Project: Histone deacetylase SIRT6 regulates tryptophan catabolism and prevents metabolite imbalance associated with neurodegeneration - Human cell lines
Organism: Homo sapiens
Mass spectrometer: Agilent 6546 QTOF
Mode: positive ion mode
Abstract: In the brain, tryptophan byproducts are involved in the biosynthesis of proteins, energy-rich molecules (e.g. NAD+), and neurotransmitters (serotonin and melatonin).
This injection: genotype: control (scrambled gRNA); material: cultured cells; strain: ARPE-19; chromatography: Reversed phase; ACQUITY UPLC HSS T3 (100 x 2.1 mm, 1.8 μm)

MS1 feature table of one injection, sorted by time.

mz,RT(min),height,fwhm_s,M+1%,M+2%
218.186,1.38,7.9e4,13,12,-
132.003,1.38,7.3e4,8,-,-
263.146,1.38,6.8e4,13,-,-
582.272,1.38,6.7e4,5,-,-
770.850,1.38,6.4e4,6,-,-
700.878,1.38,6.2e4,5,-,-
790.847,1.38,5.6e4,5,-,-
838.837,1.38,5.5e4,6,-,-
768.865,1.38,4.7e4,5,28,-
384.966,1.38,4.5e4,5,-,-
858.833,1.38,4.2e4,6,-,-
906.824,1.38,3.4e4,6,-,-
926.821,1.38,3.4e4,5,-,-
168.147,1.38,3.0e4,6,-,-
156.042,1.38,2.7e4,5,-,-
722.859,1.38,2.7e4,5,-,-
641.922,1.38,2.7e4,5,-,-
974.811,1.38,2.6e4,6,-,-
654.872,1.38,2.4e4,5,-,-
994.807,1.38,2.3e4,5,-,-
189.160,1.38,1.6e4,6,-,-
368.882,1.40,1.4e5,5,-,-
219.083,1.40,7.2e4,5,-,-
197.101,1.40,7.0e4,5,-,-
663.915,1.40,6.4e4,5,-,-
595.929,1.40,5.7e4,5,-,-
106.951,1.40,5.7e4,8,-,-
271.078,1.40,5.7e4,6,-,-
685.899,1.40,5.3e4,5,-,-
573.944,1.40,5.2e4,5,-,-
753.886,1.40,5.1e4,5,-,-
821.873,1.40,4.0e4,5,-,-
339.065,1.40,3.8e4,6,-,-
662.871,1.40,3.1e4,5,-,-
889.860,1.40,3.1e4,5,-,-
684.854,1.40,3.1e4,5,-,-
124.037,1.40,3.0e4,8,-,-
752.841,1.40,2.6e4,5,-,-
957.848,1.40,2.4e4,5,-,-
145.037,1.40,2.1e4,8,-,-
820.829,1.40,1.9e4,5,-,-
407.052,1.40,1.9e4,6,-,-
242.925,1.43,1.0e5,8,-,-
191.077,1.43,6.2e4,8,-,-
174.938,1.43,4.2e4,6,-,-
378.900,1.43,3.2e4,5,-,-
310.912,1.43,3.1e4,5,-,-
327.051,1.43,1.9e4,5,-,-
259.064,1.43,1.7e4,6,-,-
200.041,1.43,1.4e4,5,-,-
148.935,1.45,1.4e5,4,-,-
261.088,1.45,1.0e5,5,8,-
296.066,1.45,9.1e4,5,-,-
219.026,1.45,6.7e4,4,-,-
191.040,1.45,2.5e4,4,-,-
113.021,1.45,1.6e4,8,-,-
299.044,1.45,1.4e4,5,-,-
140.904,1.47,9.0e4,4,-,-
264.014,1.47,8.6e4,4,-,-
96.922,1.47,5.0e4,4,-,-
324.808,1.47,4.9e4,4,-,-
322.811,1.47,3.8e4,4,-,-
266.011,1.47,3.1e4,4,-,-
98.919,1.47,2.1e4,4,-,-
215.223,1.59,1.2e5,5,-,-
203.223,1.59,1.0e5,4,-,-
146.165,1.59,6.3e4,4,-,-
266.849,1.59,3.2e4,8,-,-
264.852,1.59,2.7e4,5,-,-
324.808,1.59,2.6e4,6,-,-
322.811,1.59,2.2e4,5,-,-
382.766,1.59,2.1e4,5,-,-
440.725,1.59,1.9e4,5,-,-
206.894,1.61,4.9e4,15,-,-
208.891,1.61,3.2e4,15,-,-
158.165,1.61,2.4e4,6,-,-
283.070,1.63,6.0e4,14,11,-
399.144,1.63,2.1e4,5,-,-
956.318,1.63,1.6e4,8,-,-
383.115,1.63,1.5e4,6,-,-
377.005,1.63,1.4e4,11,-,-
398.987,1.63,1.4e4,11,-,-
299.043,1.63,1.4e4,19,-,-
205.068,1.66,1.3e5,31,-,-
430.696,1.66,1.0e5,10,-,-
432.693,1.66,9.1e4,10,-,-
265.112,1.66,8.8e4,6,15,-
219.026,1.66,8.1e4,14,-,-
490.652,1.66,6.9e4,10,-,-
370.741,1.66,6.3e4,10,-,-
160.035,1.66,5.9e4,8,-,-
428.699,1.66,5.3e4,10,-,-
782.442,1.66,5.1e4,9,-,-
606.569,1.66,5.0e4,9,-,-
264.014,1.66,4.8e4,13,-,-
492.649,1.66,4.7e4,9,-,-
780.445,1.66,4.5e4,9,-,-
608.566,1.66,4.4e4,9,-,-
546.613,1.66,4.0e4,9,-,-
784.439,1.66,4.0e4,9,-,-
550.608,1.66,3.7e4,9,-,-
604.572,1.66,3.5e4,9,-,-
798.416,1.66,3.3e4,9,-,-
506.625,1.66,3.1e4,9,-,-
261.011,1.66,3.0e4,9,-,-
796.418,1.66,3.0e4,9,-,-
328.756,1.66,2.9e4,10,-,-
800.412,1.66,2.8e4,9,-,-
318.970,1.66,2.7e4,9,-,-
664.527,1.66,2.7e4,9,-,-
666.524,1.66,2.6e4,9,-,-
329.923,1.66,2.6e4,8,-,-
214.006,1.66,2.6e4,9,-,-
504.629,1.66,2.5e4,10,-,-
564.584,1.66,2.4e4,9,-,-
221.042,1.66,2.3e4,13,-,-
450.665,1.66,2.3e4,10,-,-
610.563,1.66,2.3e4,9,-,-
285.996,1.66,2.2e4,13,-,-
786.435,1.66,2.2e4,9,-,-
778.447,1.66,2.2e4,9,-,-
624.540,1.66,2.1e4,9,-,-
724.483,1.66,2.1e4,9,-,-
552.605,1.66,1.9e4,9,-,-
436.687,1.66,1.9e4,10,-,-
722.486,1.66,1.9e4,9,-,-
255.967,1.66,1.8e4,8,-,-
320.967,1.66,1.8e4,9,36,-
662.530,1.66,1.8e4,9,-,-
376.928,1.66,1.7e4,8,-,-
802.410,1.66,1.7e4,9,-,-
668.521,1.66,1.7e4,9,-,-
191.040,1.66,1.6e4,13,-,-
378.925,1.66,1.6e4,8,-,-
227.945,1.66,1.6e4,13,-,-
958.314,1.66,1.6e4,10,-,-
544.616,1.66,1.5e4,9,-,-
726.480,1.66,1.5e4,8,-,-
794.421,1.66,1.5e4,9,-,-
273.962,1.66,1.4e4,9,-,-
335.907,1.66,1.4e4,5,-,-
389.879,1.66,1.4e4,9,-,-
626.537,1.66,1.4e4,9,-,-
258.818,1.68,1.2e5,11,-,-
372.738,1.68,1.2e5,10,-,-
316.776,1.68,1.1e5,11,-,-
312.782,1.68,9.9e4,11,-,-
374.735,1.68,9.6e4,10,-,-
192.024,1.68,7.9e4,10,-,-
147.121,1.68,7.7e4,11,-,-
200.859,1.68,7.5e4,11,-,-
488.655,1.68,6.8e4,9,-,-
272.795,1.68,5.8e4,10,-,-
434.690,1.68,5.5e4,10,-,-
548.610,1.68,5.0e4,9,-,-
388.712,1.68,4.8e4,10,-,-
330.753,1.68,4.6e4,10,-,-
376.732,1.68,4.4e4,10,-,-
270.797,1.68,4.3e4,11,-,-
448.667,1.68,4.0e4,10,-,-
214.836,1.68,3.9e4,11,-,-
136.048,1.68,3.9e4,6,-,-
212.839,1.68,3.9e4,10,-,-
271.965,1.68,3.8e4,8,-,-
275.952,1.68,3.8e4,6,-,-
390.709,1.68,3.7e4,9,-,-
446.670,1.68,3.6e4,10,-,-
318.773,1.68,3.5e4,11,-,-
249.983,1.68,3.4e4,10,-,-
332.750,1.68,3.3e4,10,-,-
70.065,1.68,3.2e4,9,-,-
253.970,1.68,3.1e4,8,-,-
154.027,1.68,3.0e4,8,-,-
112.896,1.68,2.8e4,11,-,-
277.949,1.68,2.7e4,6,-,-
622.543,1.68,2.7e4,9,-,-
260.815,1.68,2.7e4,10,-,-
386.715,1.68,2.5e4,10,-,-
486.658,1.68,2.4e4,9,-,-
566.581,1.68,2.3e4,9,-,-
508.623,1.68,2.2e4,10,-,-
635.140,1.68,2.1e4,8,-,-
657.122,1.68,1.9e4,6,-,-
613.158,1.68,1.9e4,8,34,-
679.104,1.68,1.9e4,6,-,-
444.673,1.68,1.8e4,10,-,-
562.587,1.68,1.8e4,9,-,-
217.993,1.68,1.8e4,6,-,-
494.646,1.68,1.8e4,10,-,-
392.706,1.68,1.8e4,11,-,-
701.086,1.68,1.7e4,5,-,-
620.546,1.68,1.7e4,10,-,-
682.498,1.68,1.7e4,9,-,-
680.501,1.68,1.6e4,8,-,-
266.011,1.68,1.5e4,13,-,-
333.911,1.68,1.5e4,6,-,-
331.921,1.68,1.5e4,10,-,-
216.833,1.68,1.4e4,11,-,-
307.084,1.68,1.4e4,6,-,-
96.922,1.70,1.4e5,11,-,-
143.032,1.70,6.5e4,13,-,-
98.919,1.70,5.7e4,11,-,-
142.901,1.70,4.2e4,11,-,-
144.102,1.70,3.1e4,13,-,-
146.126,1.70,3.0e4,11,-,-
274.792,1.70,2.8e4,11,-,-
154.880,1.70,2.2e4,11,-,-
156.877,1.70,1.6e4,11,-,-
115.037,1.70,1.4e4,11,-,-
114.893,1.70,1.4e4,10,-,-
258.933,1.72,1.2e5,6,-,-
170.042,1.72,1.0e5,11,-,-
203.150,1.72,7.8e4,6,-,-
316.892,1.72,7.1e4,6,-,-
227.223,1.72,5.9e4,9,14,-
318.889,1.72,4.3e4,5,-,-
338.101,1.72,4.1e4,6,-,-
374.850,1.72,4.1e4,4,-,-
434.806,1.72,3.3e4,5,-,-
185.042,1.72,2.8e4,19,-,-
170.118,1.72,2.6e4,6,-,-
360.084,1.72,2.4e4,8,-,-
132.987,1.72,1.9e4,9,-,-
335.094,1.72,1.8e4,8,-,-
158.118,1.72,1.6e4,10,-,-
141.066,1.72,1.5e4,6,-,-
192.033,1.72,1.5e4,13,-,-
157.011,1.74,1.1e5,5,-,-
232.061,1.74,6.5e4,9,13,-
369.249,1.74,6.2e4,8,24,-
325.142,1.74,5.3e4,8,-,-
150.112,1.74,5.0e4,11,-,-
210.080,1.74,4.8e4,6,-,-
236.951,1.74,4.4e4,5,-,-
248.035,1.74,3.7e4,8,-,-
751.933,1.74,2.8e4,5,-,-
729.951,1.74,2.6e4,5,-,-
793.785,1.74,2.3e4,8,-,-
791.788,1.74,2.2e4,8,-,-
851.743,1.74,1.8e4,8,-,-
909.701,1.74,1.6e4,6,-,-
849.746,1.74,1.6e4,6,-,-
653.888,1.76,1.1e5,8,14,37
220.009,1.76,1.0e5,8,8,36
711.847,1.76,6.4e4,9,17,63
769.805,1.76,3.2e4,10,-,-
771.803,1.76,3.1e4,10,-,-
156.042,1.76,2.3e4,9,-,-
335.926,1.76,1.9e4,6,-,-
395.881,1.76,1.9e4,6,-,-
337.923,1.76,1.9e4,5,-,-
669.862,1.76,1.8e4,13,-,-
393.884,1.76,1.7e4,6,-,-
235.983,1.76,1.4e4,5,-,-
489.953,1.78,9.2e4,5,-,-
162.050,1.78,8.6e4,8,-,-
903.013,1.78,7.2e4,5,-,-
924.995,1.78,6.7e4,5,-,-
433.992,1.78,6.5e4,5,-,-
491.950,1.78,6.5e4,5,-,-
248.951,1.78,5.8e4,6,-,-
368.029,1.78,5.5e4,5,-,-
390.010,1.78,5.3e4,5,-,-
270.933,1.78,5.1e4,6,-,-
327.158,1.78,5.0e4,6,-,-
549.909,1.78,4.5e4,5,-,-
946.977,1.78,4.3e4,5,-,-
212.975,1.78,3.8e4,6,-,-
328.891,1.78,3.1e4,5,-,-
611.903,1.78,2.5e4,25,-,-
320.091,1.78,2.4e4,6,-,-
206.967,1.78,2.3e4,5,-,-
741.952,1.78,2.3e4,9,-,-
719.969,1.78,2.2e4,5,-,-
763.933,1.78,2.1e4,5,-,-
330.888,1.78,2.1e4,5,-,-
346.046,1.80,8.3e4,6,13,-
881.031,1.80,7.1e4,6,30,19
859.049,1.80,7.0e4,5,30,22
205.136,1.80,3.4e4,5,-,-
155.043,1.80,2.9e4,5,-,-
169.011,1.80,2.8e4,6,-,-
837.067,1.80,2.6e4,6,-,-
872.899,1.80,2.0e4,5,-,-
356.185,1.80,1.8e4,11,-,-
748.996,1.82,1.3e5,6,18,-
727.014,1.82,1.3e5,5,22,-
299.960,1.82,1.2e5,5,-,-
235.993,1.82,1.1e5,5,-,-
436.135,1.82,1.0e5,5,17,-
456.009,1.82,1.0e5,4,-,-
527.102,1.82,8.6e4,5,-,-
770.977,1.82,7.9e4,6,23,-
242.001,1.82,7.6e4,5,-,-
279.975,1.82,5.6e4,5,-,-
792.958,1.82,5.4e4,6,-,-
357.918,1.82,5.0e4,5,-,-
814.941,1.82,3.8e4,6,-,-
359.915,1.82,2.8e4,5,-,-
405.002,1.82,1.7e4,9,-,-
764.965,1.82,1.5e4,10,-,-
280.092,1.84,1.3e5,13,9,-
765.975,1.84,1.1e5,5,22,-
743.993,1.84,1.1e5,5,-,-
139.003,1.84,9.8e4,5,-,-
316.938,1.84,9.3e4,5,-,-
252.972,1.84,9.2e4,5,-,-
313.064,1.84,9.1e4,5,-,-
787.956,1.84,8.1e4,5,23,-
230.096,1.84,6.2e4,6,-,-
175.108,1.84,5.9e4,5,-,-
809.938,1.84,5.1e4,5,-,-
274.954,1.84,4.2e4,5,-,-
318.936,1.84,3.3e4,5,-,-
831.920,1.84,3.2e4,5,-,-
374.897,1.84,2.8e4,5,-,-
262.128,1.84,2.1e4,5,-,-
354.169,1.84,2.1e4,11,-,-
171.076,1.84,1.6e4,5,-,-
148.097,1.84,1.5e4,9,-,-
132.066,1.84,1.4e4,11,-,-
171.026,1.86,5.7e4,5,-,-
545.958,1.86,1.9e4,14,-,-
252.078,1.86,1.7e4,5,-,-
104.071,1.86,1.6e4,20,-,-
289.931,1.88,1.2e5,5,-,-
724.972,1.88,1.1e5,5,-,-
681.008,1.88,9.2e4,5,21,-
382.997,1.88,9.0e4,5,-,-
291.928,1.88,8.2e4,5,-,-
746.954,1.88,8.0e4,5,-,-
493.982,1.88,6.7e4,5,-,-
349.886,1.88,4.9e4,5,-,-
347.889,1.88,4.6e4,6,-,-
804.913,1.88,3.4e4,5,-,-
978.993,1.88,3.3e4,6,-,-
407.845,1.88,2.9e4,10,-,-
589.922,1.88,2.9e4,25,-,-
247.129,1.88,2.7e4,10,-,-
305.905,1.88,2.4e4,6,-,-
405.848,1.88,2.0e4,9,-,-
249.944,1.88,1.9e4,5,-,-
826.895,1.88,1.8e4,6,-,-
307.902,1.88,1.7e4,5,-,-
465.803,1.88,1.5e4,11,-,-
351.883,1.88,1.4e4,8,-,-
113.021,1.91,1.4e5,18,-,-
539.047,1.91,1.3e5,5,-,-
517.065,1.91,1.2e5,6,-,-
168.006,1.91,1.1e5,5,-,-
286.027,1.91,9.7e4,5,-,-
561.029,1.91,8.2e4,6,-,-
247.016,1.91,7.6e4,6,-,-
84.044,1.91,5.6e4,5,-,-
194.959,1.91,5.2e4,8,-,-
247.946,1.91,4.5e4,5,-,-
264.045,1.91,4.4e4,5,-,-
189.988,1.91,4.1e4,5,-,-
252.917,1.91,3.5e4,13,-,-
242.063,1.91,3.3e4,5,-,-
618.987,1.91,3.0e4,5,-,-
332.095,1.91,2.6e4,10,-,-
150.977,1.91,2.5e4,10,-,-
390.130,1.91,2.1e4,6,-,-
362.985,1.91,2.0e4,19,-,-
208.935,1.91,1.8e4,9,-,-
207.058,1.91,1.7e4,31,-,-
101.060,1.91,1.7e4,5,-,-
335.097,1.91,1.6e4,6,-,-
580.047,1.91,1.5e4,5,-,-
206.066,1.91,1.4e4,28,-,-
131.061,1.91,1.4e4,5,-,-
410.004,1.93,1.3e5,8,14,-
895.017,1.93,1.3e5,5,25,-
495.083,1.93,1.2e5,5,-,-
873.035,1.93,1.2e5,5,27,-
731.073,1.93,1.2e5,5,-,-
382.014,1.93,1.1e5,5,-,-
916.999,1.93,9.5e4,5,25,-
753.055,1.93,9.1e4,5,-,-
851.053,1.93,8.0e4,5,-,-
184.058,1.93,7.9e4,6,-,-
403.996,1.93,7.0e4,6,-,-
938.980,1.93,6.2e4,6,28,-
445.981,1.93,5.3e4,6,-,-
527.124,1.93,5.2e4,4,-,-
775.037,1.93,5.2e4,5,-,-
467.963,1.93,4.5e4,8,-,-
960.963,1.93,3.9e4,8,30,-
116.078,1.93,2.7e4,15,-,-
425.978,1.93,2.7e4,8,-,-
126.022,1.93,2.3e4,23,-,-
630.070,1.93,2.1e4,9,-,-
652.052,1.93,2.0e4,15,-,-
447.978,1.93,1.8e4,5,-,-
469.960,1.93,1.5e4,6,-,-
982.944,1.93,1.5e4,11,-,-
541.088,1.93,1.4e4,5,-,-
277.062,1.95,6.0e4,15,-,-
228.098,1.95,5.5e4,6,-,-
